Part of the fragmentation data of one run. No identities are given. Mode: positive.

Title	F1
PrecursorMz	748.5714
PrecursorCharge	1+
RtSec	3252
mass/charge | rel_int
184.0182 | 1000
185.0333 | 243
185.9944 | 63
364.3563 | 43
388.2849 | 63
390.3446 | 59
623.6466 | 32
624.5981 | 116
730.6277 | 40
//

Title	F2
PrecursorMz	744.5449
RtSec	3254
mass/charge | rel_int
183.9987 | 233
601.6579 | 81
602.6864 | 142
603.6486 | 1000
//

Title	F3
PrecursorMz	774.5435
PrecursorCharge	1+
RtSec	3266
mass/charge | rel_int
183.9846 | 1000
184.9829 | 192
185.9937 | 35
361.2505 | 51
414.3332 | 286
416.3469 | 30
650.6698 | 23
756.7412 | 75
//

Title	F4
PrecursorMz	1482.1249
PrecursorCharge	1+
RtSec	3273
mass/charge | rel_int
716.7054 | 842
730.7027 | 110
766.7271 | 1000
780.7531 | 133
899.8073 | 64
949.8395 | 61
1423.3115 | 52
//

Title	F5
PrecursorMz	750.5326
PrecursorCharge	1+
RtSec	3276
mass/charge | rel_int
184.1067 | 23
364.3469 | 720
365.3573 | 1000
366.3550 | 490
385.3806 | 203
386.3724 | 422
387.3782 | 310
390.3560 | 48
731.7155 | 38
732.6959 | 454
//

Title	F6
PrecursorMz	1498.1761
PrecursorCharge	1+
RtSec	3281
mass/charge | rel_int
713.7137 | 33
714.6960 | 24
731.7518 | 659
732.7225 | 523
745.8323 | 44
746.8291 | 41
766.7120 | 1000
767.7138 | 742
780.7467 | 65
781.7579 | 78
914.7881 | 20
915.8794 | 24
949.7473 | 899
950.7679 | 781
//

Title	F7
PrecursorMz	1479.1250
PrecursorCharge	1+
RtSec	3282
mass/charge | rel_int
530.7523 | 55
713.8685 | 84
714.7931 | 140
720.4065 | 84
731.7793 | 242
732.7998 | 915
733.8439 | 322
746.7617 | 266
747.7979 | 496
748.7501 | 463
758.7745 | 89
759.7885 | 158
761.7872 | 74
773.8125 | 72
929.8579 | 389
930.9222 | 1000
931.8427 | 542
1420.1331 | 150
//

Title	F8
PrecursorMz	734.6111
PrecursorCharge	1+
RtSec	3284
mass/charge | rel_int
184.0575 | 1000
185.0502 | 213
186.0411 | 169
187.0696 | 26
716.8239 | 109
//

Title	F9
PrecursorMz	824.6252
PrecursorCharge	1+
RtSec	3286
mass/charge | rel_int
183.9733 | 1000
184.9779 | 110
198.1541 | 232
241.1476 | 53
385.3375 | 37
389.3632 | 42
440.3893 | 284
462.4754 | 34
463.5172 | 21
464.3454 | 276
544.3632 | 31
611.7106 | 111
639.7443 | 359
641.7723 | 27
764.4779 | 35
765.5800 | 206
766.7444 | 501
806.6649 | 135
//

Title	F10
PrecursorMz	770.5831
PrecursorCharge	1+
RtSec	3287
mass/charge | rel_int
184.0219 | 459
185.0189 | 192
186.0257 | 175
187.0336 | 36
386.2970 | 60
487.3421 | 29
505.3189 | 51
527.4297 | 22
528.4367 | 35
529.4158 | 34
629.5894 | 183
647.6696 | 106
710.7111 | 23
711.6135 | 32
727.6090 | 1000
//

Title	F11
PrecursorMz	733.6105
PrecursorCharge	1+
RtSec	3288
mass/charge | rel_int
124.9997 | 39
184.0731 | 1000
185.0768 | 259
186.0775 | 100
//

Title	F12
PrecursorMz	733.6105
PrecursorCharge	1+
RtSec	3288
mass/charge | rel_int
184.0669 | 1000
185.0465 | 316
186.0669 | 117
715.7672 | 162
//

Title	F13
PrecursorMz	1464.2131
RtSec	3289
mass/charge | rel_int
714.7826 | 36
715.8961 | 22
731.7766 | 602
732.7519 | 1000
733.7385 | 556
745.8994 | 23
746.8839 | 38
747.8052 | 32
914.8259 | 295
915.8088 | 717
916.8359 | 485
//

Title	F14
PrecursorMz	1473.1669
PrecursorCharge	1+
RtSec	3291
mass/charge | rel_int
713.7822 | 25
731.1432 | 41
731.7770 | 662
742.7592 | 933
745.7738 | 34
756.7482 | 86
914.8325 | 30
925.7544 | 1000
//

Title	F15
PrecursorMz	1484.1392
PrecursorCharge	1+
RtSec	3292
mass/charge | rel_int
742.6902 | 1000
743.6662 | 731
756.7000 | 138
757.7792 | 101
925.7252 | 59
926.7562 | 55
1426.1772 | 47
//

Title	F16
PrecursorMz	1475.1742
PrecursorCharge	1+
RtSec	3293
mass/charge | rel_int
731.7496 | 461
732.7529 | 762
733.7623 | 459
742.7460 | 632
743.7281 | 988
744.7506 | 535
745.8009 | 31
746.8280 | 42
756.7896 | 65
757.8063 | 110
758.8381 | 70
915.8656 | 39
916.9167 | 47
925.8488 | 529
926.8433 | 1000
927.7855 | 660
1416.3765 | 26
//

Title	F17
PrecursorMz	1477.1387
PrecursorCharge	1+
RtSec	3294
mass/charge | rel_int
734.7024 | 962
735.6968 | 637
742.6873 | 1000
743.6806 | 794
744.5975 | 39
748.6797 | 138
749.6963 | 103
756.7081 | 143
757.7029 | 114
917.7601 | 72
918.7119 | 54
925.7047 | 59
926.7583 | 51
927.8275 | 23
1417.2142 | 27
1418.2140 | 72
//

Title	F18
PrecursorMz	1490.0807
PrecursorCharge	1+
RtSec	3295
mass/charge | rel_int
718.6747 | 243
731.7762 | 532
732.7219 | 574
742.6653 | 265
743.7063 | 312
744.7900 | 418
745.8502 | 109
746.7952 | 313
747.7554 | 256
748.6955 | 241
756.7853 | 264
758.7080 | 1000
759.7314 | 858
772.8102 | 163
773.7546 | 122
941.7374 | 821
942.7899 | 943
1431.2427 | 124
//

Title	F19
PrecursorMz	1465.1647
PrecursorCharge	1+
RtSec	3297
mass/charge | rel_int
713.8303 | 24
714.8501 | 22
731.7260 | 616
732.7654 | 571
733.8738 | 54
734.7427 | 846
735.7279 | 686
745.8479 | 35
746.7854 | 25
748.7188 | 104
749.7723 | 69
916.0317 | 25
917.7819 | 1000
918.7938 | 965
1407.3352 | 30
//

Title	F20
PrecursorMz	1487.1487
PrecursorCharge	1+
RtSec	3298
mass/charge | rel_int
742.7375 | 477
743.7289 | 1000
744.7037 | 869
745.7777 | 326
756.7465 | 61
757.7267 | 135
758.7039 | 108
759.8459 | 32
925.9312 | 23
926.7882 | 52
927.7739 | 56
928.7136 | 28
1427.2655 | 32
1428.3674 | 58
//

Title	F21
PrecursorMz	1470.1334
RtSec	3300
mass/charge | rel_int
734.7693 | 687
735.7430 | 1000
736.7097 | 434
748.7597 | 103
749.7489 | 132
750.7224 | 59
917.8230 | 37
918.7939 | 63
919.7876 | 39
1410.2920 | 21
1411.2800 | 42
//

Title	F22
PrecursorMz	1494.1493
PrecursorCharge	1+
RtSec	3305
mass/charge | rel_int
734.7620 | 941
735.7585 | 32
748.7380 | 137
758.7331 | 26
759.9290 | 54
760.7590 | 1000
774.7705 | 142
917.7679 | 51
943.8457 | 59
1435.2844 | 66
//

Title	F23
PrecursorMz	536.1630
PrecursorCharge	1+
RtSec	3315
mass/charge | rel_int
147.0657 | 99
149.0449 | 614
167.0555 | 105
221.0844 | 154
223.0638 | 122
225.0430 | 50
239.0951 | 63
281.0512 | 1000
299.0617 | 925
326.9658 | 133
341.0179 | 157
344.9766 | 259
355.0703 | 37
359.0288 | 153
415.0371 | 528
//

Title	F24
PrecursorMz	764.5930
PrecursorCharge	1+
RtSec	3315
mass/charge | rel_int
124.9999 | 39
146.9818 | 36
184.0732 | 1000
185.0768 | 413
186.0776 | 410
187.0811 | 82
//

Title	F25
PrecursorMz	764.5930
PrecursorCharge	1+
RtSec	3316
mass/charge | rel_int
183.9882 | 1000
184.9641 | 534
185.9915 | 517
186.9862 | 136
187.9662 | 34
705.6267 | 584
//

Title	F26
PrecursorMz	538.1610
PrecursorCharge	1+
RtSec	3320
mass/charge | rel_int
147.0655 | 163
149.0447 | 905
151.0414 | 263
167.0553 | 129
221.0840 | 170
281.0509 | 856
282.0513 | 404
283.0481 | 1000
299.0612 | 729
300.0618 | 342
301.0588 | 891
328.9627 | 137
343.0146 | 192
344.9764 | 131
346.9741 | 300
361.0254 | 198
416.0374 | 138
417.0343 | 982
//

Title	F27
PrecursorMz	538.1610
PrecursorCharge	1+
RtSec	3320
mass/charge | rel_int
281.0698 | 89
282.1165 | 52
283.0996 | 121
299.0206 | 37
301.0440 | 40
504.3600 | 33
505.2050 | 455
521.2048 | 1000
//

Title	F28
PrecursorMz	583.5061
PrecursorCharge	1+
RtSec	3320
mass/charge | rel_int
134.9881 | 34
171.1596 | 43
199.1834 | 32
201.1062 | 58
203.1404 | 84
261.2395 | 45
267.2728 | 60
269.2201 | 175
277.2566 | 48
279.2295 | 1000
285.2332 | 150
287.2288 | 57
305.3488 | 37
425.4722 | 66
491.5688 | 142
509.5627 | 63
547.5432 | 56
565.6011 | 266
//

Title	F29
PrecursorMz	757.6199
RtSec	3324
mass/charge | rel_int
183.9980 | 1000
574.6063 | 32
697.5809 | 22
698.6809 | 133
739.7463 | 158
//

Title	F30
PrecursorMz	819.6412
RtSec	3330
mass/charge | rel_int
184.0106 | 1000
184.9986 | 134
526.4562 | 36
527.4833 | 31
533.4338 | 25
552.4501 | 25
553.4814 | 48
677.6915 | 26
678.7012 | 478
761.8865 | 30
//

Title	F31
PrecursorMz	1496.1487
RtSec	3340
mass/charge | rel_int
734.7178 | 697
735.7628 | 901
736.8071 | 366
748.7698 | 99
749.8382 | 137
750.7921 | 56
760.7593 | 710
761.7705 | 1000
762.7599 | 480
774.7924 | 89
775.8419 | 142
776.8339 | 82
917.8779 | 34
918.8693 | 57
919.8689 | 54
943.9943 | 42
944.8966 | 51
1437.3136 | 116
//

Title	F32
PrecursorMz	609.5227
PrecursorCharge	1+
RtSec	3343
mass/charge | rel_int
135.0609 | 73
147.0432 | 90
159.1424 | 78
161.1153 | 90
185.1428 | 71
201.1266 | 131
203.1749 | 145
213.1426 | 91
267.1937 | 105
269.2728 | 274
271.2810 | 94
279.3024 | 695
285.2300 | 283
287.2615 | 255
305.3464 | 1000
517.6833 | 262
535.6223 | 207
591.6848 | 678
//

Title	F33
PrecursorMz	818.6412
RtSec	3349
mass/charge | rel_int
184.0023 | 1000
526.4404 | 105
532.5334 | 27
552.4695 | 32
633.7397 | 26
677.6910 | 153
759.6600 | 22
760.7317 | 100
//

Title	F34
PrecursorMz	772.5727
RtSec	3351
mass/charge | rel_int
183.9983 | 851
184.9981 | 118
186.0347 | 35
412.3447 | 70
463.3793 | 29
478.4506 | 31
481.4062 | 34
504.4839 | 89
505.5566 | 29
631.6554 | 224
649.6676 | 79
729.6227 | 1000
//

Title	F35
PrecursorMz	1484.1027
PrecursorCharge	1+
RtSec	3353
mass/charge | rel_int
308.1481 | 94
668.6330 | 65
672.6802 | 90
742.7874 | 1000
743.8228 | 436
751.6451 | 209
756.7515 | 26
761.2682 | 38
767.8146 | 53
783.7214 | 51
885.6907 | 56
1424.5338 | 130
//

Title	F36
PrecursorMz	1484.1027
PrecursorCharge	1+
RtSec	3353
mass/charge | rel_int
504.5888 | 89
718.7985 | 39
724.7808 | 22
742.7570 | 1000
745.2921 | 35
756.7963 | 268
763.9380 | 46
768.8428 | 152
782.8552 | 53
784.7383 | 35
794.8711 | 57
828.1239 | 30
919.8807 | 63
925.8668 | 136
//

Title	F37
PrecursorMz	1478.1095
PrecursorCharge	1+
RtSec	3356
mass/charge | rel_int
717.8654 | 278
718.7417 | 866
719.7129 | 686
734.7549 | 195
735.8193 | 353
736.6519 | 115
737.6539 | 125
743.7974 | 191
744.7285 | 571
745.7253 | 460
748.7689 | 208
760.7738 | 624
761.6920 | 1000
762.6664 | 182
801.7944 | 107
917.9095 | 107
944.7897 | 203
1420.3156 | 369
//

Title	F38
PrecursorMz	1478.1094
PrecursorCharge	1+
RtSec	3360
mass/charge | rel_int
716.8143 | 200
717.8852 | 200
718.7569 | 990
732.8726 | 87
734.8198 | 731
735.7335 | 292
736.7499 | 177
742.7783 | 284
743.7562 | 520
744.8702 | 705
750.7412 | 146
760.7814 | 1000
761.8107 | 169
762.7930 | 112
774.7711 | 158
884.8420 | 107
901.7673 | 89
1419.2521 | 172
//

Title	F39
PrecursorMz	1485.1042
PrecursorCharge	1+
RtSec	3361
mass/charge | rel_int
627.6588 | 116
706.9734 | 106
718.8984 | 206
720.0031 | 266
730.9531 | 146
742.8484 | 447
743.8474 | 231
744.7823 | 557
745.8479 | 615
757.8596 | 218
768.7401 | 184
769.7664 | 106
884.8379 | 815
908.8427 | 173
909.7114 | 107
910.7800 | 1000
913.9021 | 127
926.0000 | 131
//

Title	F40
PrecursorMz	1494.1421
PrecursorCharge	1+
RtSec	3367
mass/charge | rel_int
734.0068 | 105
734.7582 | 801
748.7318 | 111
760.7628 | 1000
761.7818 | 68
774.7702 | 129
917.7471 | 45
943.8239 | 139
944.8420 | 67
1435.3135 | 46
//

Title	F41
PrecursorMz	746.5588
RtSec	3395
mass/charge | rel_int
184.0327 | 1000
185.0084 | 125
603.7878 | 66
604.7347 | 70
605.6718 | 601
703.6371 | 125
727.7349 | 36
728.7913 | 73
//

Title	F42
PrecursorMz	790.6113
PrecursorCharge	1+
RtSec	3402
mass/charge | rel_int
120.9661 | 98
124.9998 | 78
164.0083 | 86
184.0732 | 1000
185.0768 | 320
186.0775 | 304
187.0812 | 54
341.3048 | 42
627.5344 | 31
649.5170 | 117
//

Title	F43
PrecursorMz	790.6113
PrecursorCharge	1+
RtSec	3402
mass/charge | rel_int
184.0294 | 1000
184.9949 | 358
186.0005 | 259
186.9904 | 43
649.6075 | 817
667.7182 | 48
731.6133 | 48
747.5879 | 823
//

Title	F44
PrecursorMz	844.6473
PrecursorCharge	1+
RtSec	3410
mass/charge | rel_int
184.0277 | 344
217.9577 | 47
578.5949 | 40
659.6929 | 76
703.7274 | 179
785.6430 | 38
786.7245 | 1000
//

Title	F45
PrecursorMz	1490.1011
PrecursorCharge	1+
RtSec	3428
mass/charge | rel_int
603.7418 | 884
604.6980 | 1000
605.6821 | 644
718.7318 | 156
719.9175 | 33
734.7485 | 73
742.7499 | 56
744.7186 | 404
745.7380 | 598
746.6910 | 539
748.7049 | 62
756.8436 | 106
771.2047 | 69
772.7831 | 63
786.9718 | 184
911.9088 | 35
969.8018 | 100
970.8842 | 111
//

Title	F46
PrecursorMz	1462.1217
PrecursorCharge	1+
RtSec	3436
mass/charge | rel_int
443.4083 | 23
577.6509 | 61
603.7574 | 144
718.8042 | 1000
719.8101 | 433
720.6905 | 155
732.6847 | 126
733.8697 | 52
742.7651 | 169
743.7222 | 396
744.6761 | 894
756.8842 | 42
757.7403 | 120
758.7009 | 91
884.6265 | 37
886.0277 | 29
1402.3000 | 26
1403.2236 | 40
//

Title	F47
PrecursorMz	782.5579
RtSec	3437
mass/charge | rel_int
184.0619 | 287
599.6830 | 31
627.7160 | 1000
641.7189 | 211
723.6757 | 129
//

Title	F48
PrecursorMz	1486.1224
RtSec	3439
mass/charge | rel_int
718.6820 | 957
719.6818 | 91
720.7400 | 62
732.7896 | 148
766.7374 | 73
767.8127 | 120
768.7441 | 1000
769.3691 | 26
781.8734 | 25
782.6880 | 135
842.7898 | 25
901.7764 | 68
951.8484 | 70
1427.1896 | 67
//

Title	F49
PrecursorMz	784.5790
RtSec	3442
mass/charge | rel_int
184.0495 | 1000
185.0152 | 66
502.4130 | 21
600.6344 | 33
627.6894 | 20
628.6723 | 153
629.7556 | 96
642.6792 | 77
643.7169 | 55
723.6206 | 22
724.6416 | 200
725.6274 | 57
//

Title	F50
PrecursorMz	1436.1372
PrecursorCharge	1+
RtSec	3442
mass/charge | rel_int
718.7552 | 1000
719.7123 | 313
732.7178 | 131
733.7313 | 44
901.7856 | 76
902.7747 | 25
1377.2480 | 20
//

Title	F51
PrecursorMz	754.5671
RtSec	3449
mass/charge | rel_int
93.0697 | 24
95.0853 | 39
107.0855 | 28
109.1009 | 21
119.0856 | 22
121.1012 | 37
164.0084 | 33
184.0733 | 756
266.2842 | 59
267.2879 | 68
364.2617 | 125
365.2649 | 167
366.2672 | 81
389.3053 | 500
390.3089 | 1000
391.3117 | 710
591.5373 | 21
613.5095 | 28
//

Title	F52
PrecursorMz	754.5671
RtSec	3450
mass/charge | rel_int
184.0028 | 232
364.3168 | 790
365.3378 | 1000
366.3286 | 451
389.3840 | 262
390.3818 | 502
391.3849 | 390
613.6961 | 150
694.6463 | 45
695.6371 | 101
711.6359 | 132
735.7684 | 51
736.7316 | 481
//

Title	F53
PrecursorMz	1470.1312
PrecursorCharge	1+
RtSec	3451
mass/charge | rel_int
718.9407 | 430
719.7866 | 560
720.7128 | 448
721.8873 | 396
722.8478 | 130
733.9945 | 127
734.7421 | 283
735.7827 | 599
736.7787 | 514
749.7742 | 812
750.7776 | 1000
751.8062 | 225
752.8900 | 445
933.8208 | 182
935.7235 | 188
1111.1409 | 243
1111.7998 | 218
1411.4045 | 352
//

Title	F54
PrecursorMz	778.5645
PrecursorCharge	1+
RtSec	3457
mass/charge | rel_int
184.0246 | 56
185.0273 | 21
294.3361 | 26
295.3212 | 26
385.3527 | 268
386.3271 | 389
387.3123 | 111
389.3795 | 34
390.3569 | 93
392.3759 | 982
393.3264 | 1000
394.3197 | 255
759.6745 | 412
760.6625 | 209
//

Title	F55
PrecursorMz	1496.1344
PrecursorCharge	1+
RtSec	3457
mass/charge | rel_int
718.6972 | 274
719.7253 | 590
720.7363 | 926
721.8022 | 714
722.7854 | 352
734.7935 | 314
735.6945 | 463
736.7684 | 257
748.7858 | 641
751.7864 | 291
761.8414 | 412
762.7985 | 555
775.7571 | 773
776.8306 | 937
777.7423 | 1000
778.8091 | 572
1123.7274 | 245
1437.2965 | 284
//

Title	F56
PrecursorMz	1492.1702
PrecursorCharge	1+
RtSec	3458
mass/charge | rel_int
718.6815 | 854
732.6927 | 124
744.6816 | 184
745.7242 | 110
746.7492 | 121
747.7333 | 58
748.7087 | 167
758.8511 | 25
762.7341 | 26
774.7205 | 1000
788.7179 | 170
901.8137 | 44
957.7399 | 97
1433.2880 | 76
//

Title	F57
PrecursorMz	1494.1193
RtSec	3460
mass/charge | rel_int
718.6631 | 533
719.7329 | 908
720.6991 | 535
733.7335 | 130
734.7459 | 191
744.6880 | 187
745.7823 | 141
746.7756 | 160
748.7435 | 155
749.8301 | 312
750.8569 | 135
760.7114 | 215
774.7355 | 751
775.7416 | 1000
776.7650 | 656
789.7481 | 179
790.8079 | 135
1435.2153 | 197
//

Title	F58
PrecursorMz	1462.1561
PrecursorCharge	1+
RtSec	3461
mass/charge | rel_int
718.6897 | 572
719.6863 | 868
720.6768 | 502
732.6708 | 80
733.7228 | 126
734.7944 | 64
744.7150 | 669
745.7332 | 1000
746.6959 | 441
758.7822 | 84
759.8339 | 118
760.8170 | 78
901.8372 | 40
902.7950 | 65
927.7836 | 43
928.7474 | 91
929.7806 | 41
1405.2921 | 96
//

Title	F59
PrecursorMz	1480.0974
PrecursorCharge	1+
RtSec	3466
mass/charge | rel_int
718.7342 | 673
719.7435 | 750
720.7435 | 704
734.7438 | 586
735.7261 | 815
736.7821 | 353
744.7024 | 569
745.7690 | 942
746.7466 | 412
748.8284 | 115
749.8522 | 120
759.8146 | 155
760.7627 | 1000
761.7800 | 934
762.7695 | 579
774.7687 | 139
775.7914 | 152
1421.3297 | 190
//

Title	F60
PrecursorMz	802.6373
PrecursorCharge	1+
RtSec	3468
mass/charge | rel_int
184.0343 | 362
185.0375 | 27
320.3885 | 20
385.3503 | 291
416.3824 | 42
418.3827 | 1000
661.7164 | 45
744.7397 | 35
758.7123 | 55
759.7452 | 21
784.6951 | 142
//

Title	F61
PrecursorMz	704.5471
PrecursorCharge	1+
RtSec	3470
mass/charge | rel_int
95.0853 | 47
121.1012 | 29
184.0731 | 300
185.0768 | 31
265.2522 | 28
266.2567 | 27
266.2840 | 71
267.2875 | 86
268.2920 | 30
313.2735 | 117
314.2771 | 136
315.2802 | 62
339.2892 | 587
340.2927 | 1000
341.2953 | 634
364.2610 | 101
365.2644 | 126
366.2672 | 70
//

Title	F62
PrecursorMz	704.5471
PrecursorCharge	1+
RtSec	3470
mass/charge | rel_int
184.0820 | 49
339.3109 | 164
340.3394 | 286
341.3497 | 184
364.3001 | 658
365.3185 | 1000
366.2859 | 551
390.3567 | 95
391.3440 | 158
392.4144 | 111
685.7389 | 49
686.7001 | 365
//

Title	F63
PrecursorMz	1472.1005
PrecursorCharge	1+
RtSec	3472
mass/charge | rel_int
364.3129 | 130
561.7557 | 134
629.7200 | 254
630.7748 | 638
702.7677 | 150
703.6021 | 98
726.6223 | 94
729.9225 | 356
744.9418 | 154
755.6450 | 62
770.7028 | 1000
771.7310 | 504
870.5182 | 59
873.6963 | 91
992.6805 | 79
993.9563 | 140
1115.0164 | 109
1454.8987 | 59
//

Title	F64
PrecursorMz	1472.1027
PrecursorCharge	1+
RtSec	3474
mass/charge | rel_int
308.2444 | 49
364.3600 | 79
627.6312 | 59
629.5652 | 951
701.9351 | 28
702.6807 | 150
721.6016 | 21
754.6793 | 22
770.5988 | 1000
771.2621 | 61
780.7576 | 43
869.8517 | 45
910.7128 | 44
911.6968 | 124
992.9779 | 200
1436.0399 | 22
//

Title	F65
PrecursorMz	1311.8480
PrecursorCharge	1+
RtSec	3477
mass/charge | rel_int
487.4059 | 111
586.7939 | 154
744.7795 | 137
768.5888 | 57
787.6739 | 37
928.7864 | 92
946.0900 | 55
1004.7464 | 51
1090.9087 | 308
1109.0988 | 107
1110.8035 | 112
1121.3344 | 112
1149.9751 | 221
1234.2799 | 83
1294.1071 | 1000
//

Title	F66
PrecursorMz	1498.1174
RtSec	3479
mass/charge | rel_int
653.6619 | 938
654.7094 | 997
655.7347 | 954
703.7916 | 521
718.6119 | 356
720.7778 | 300
721.7545 | 477
722.8328 | 459
764.2463 | 384
777.8088 | 868
780.8461 | 664
795.1331 | 477
795.7362 | 1000
796.8098 | 917
869.8218 | 657
936.6963 | 783
977.8524 | 464
1439.3425 | 336
//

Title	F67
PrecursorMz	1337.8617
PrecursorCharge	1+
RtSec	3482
mass/charge | rel_int
544.5385 | 71
630.8074 | 270
648.9134 | 95
814.0187 | 76
953.9039 | 165
955.0991 | 430
968.9780 | 141
969.9430 | 101
970.9351 | 422
971.9182 | 611
972.9879 | 88
1014.0359 | 175
1053.8153 | 64
1117.0264 | 1000
1132.9917 | 211
1134.0013 | 826
1135.0555 | 361
1320.1144 | 675
//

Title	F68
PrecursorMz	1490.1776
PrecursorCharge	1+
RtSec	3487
mass/charge | rel_int
720.6916 | 111
744.6970 | 766
745.7040 | 1000
746.7041 | 689
758.7506 | 115
759.7240 | 135
760.7905 | 94
770.7907 | 81
927.7537 | 44
928.7949 | 66
929.7589 | 56
1431.2075 | 71
//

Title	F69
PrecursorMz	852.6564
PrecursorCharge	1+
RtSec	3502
mass/charge | rel_int
183.9760 | 229
185.0171 | 27
198.1749 | 37
218.0354 | 24
241.1206 | 38
567.9395 | 36
579.3325 | 27
627.6786 | 52
667.7122 | 27
720.7202 | 135
721.7173 | 574
735.8210 | 27
792.6490 | 35
793.7189 | 86
794.7096 | 1000
820.7789 | 24
834.6005 | 37
//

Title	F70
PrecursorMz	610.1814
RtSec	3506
mass/charge | rel_int
149.0448 | 90
221.0842 | 222
239.0950 | 86
266.9987 | 36
281.0510 | 129
285.0096 | 100
299.0614 | 117
355.0697 | 1000
400.9843 | 92
415.0368 | 109
418.9949 | 35
489.0555 | 42
//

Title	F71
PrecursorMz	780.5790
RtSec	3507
mass/charge | rel_int
93.0696 | 44
95.0852 | 46
119.0851 | 42
121.1011 | 41
184.0730 | 984
294.3151 | 61
295.3184 | 61
361.2736 | 42
362.2769 | 79
363.2794 | 41
387.2889 | 576
388.2925 | 1000
389.2955 | 615
392.2919 | 133
393.2954 | 175
394.2974 | 89
639.5665 | 45
780.5881 | 39
//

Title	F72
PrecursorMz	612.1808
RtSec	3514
mass/charge | rel_int
149.0447 | 151
221.0844 | 277
222.0849 | 77
223.0807 | 124
239.0950 | 90
241.0921 | 56
281.0505 | 94
283.0479 | 106
285.0094 | 109
287.0067 | 101
299.0610 | 105
301.0595 | 85
307.2990 | 154
355.0700 | 630
356.0703 | 439
357.0675 | 1000
402.9820 | 128
417.0350 | 119
//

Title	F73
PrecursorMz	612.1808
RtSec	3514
mass/charge | rel_int
221.0875 | 46
267.0781 | 25
269.2567 | 51
281.2109 | 28
283.1091 | 46
285.2160 | 39
287.2160 | 20
307.2822 | 179
355.1391 | 560
356.1594 | 345
357.1109 | 1000
371.2173 | 25
373.1555 | 48
417.1824 | 22
519.7145 | 40
579.2403 | 67
593.6584 | 56
594.9347 | 49
//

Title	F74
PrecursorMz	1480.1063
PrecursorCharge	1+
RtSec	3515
mass/charge | rel_int
393.4379 | 174
720.8024 | 1000
721.8136 | 425
722.8488 | 950
723.8885 | 147
735.8981 | 457
736.8876 | 432
747.9840 | 153
748.8650 | 218
753.5990 | 168
761.7142 | 414
762.9056 | 711
774.8926 | 128
775.8585 | 139
776.9047 | 264
904.8826 | 214
906.0043 | 336
1004.1763 | 133
//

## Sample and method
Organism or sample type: Papio anubis
Acquired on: LTQ Orbitrap Velos (Thermo Scientific)
Study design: Study of how moderate maternal nutrient restriction causing intrauterine growth restriction affects fetal baboon cardiac tissue. Lipidomics of fetal heart tissue was done, with fetuses from control-fed or 70% diet-restricted mothers.
This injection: material: fetal cardiac tissue
Dataset: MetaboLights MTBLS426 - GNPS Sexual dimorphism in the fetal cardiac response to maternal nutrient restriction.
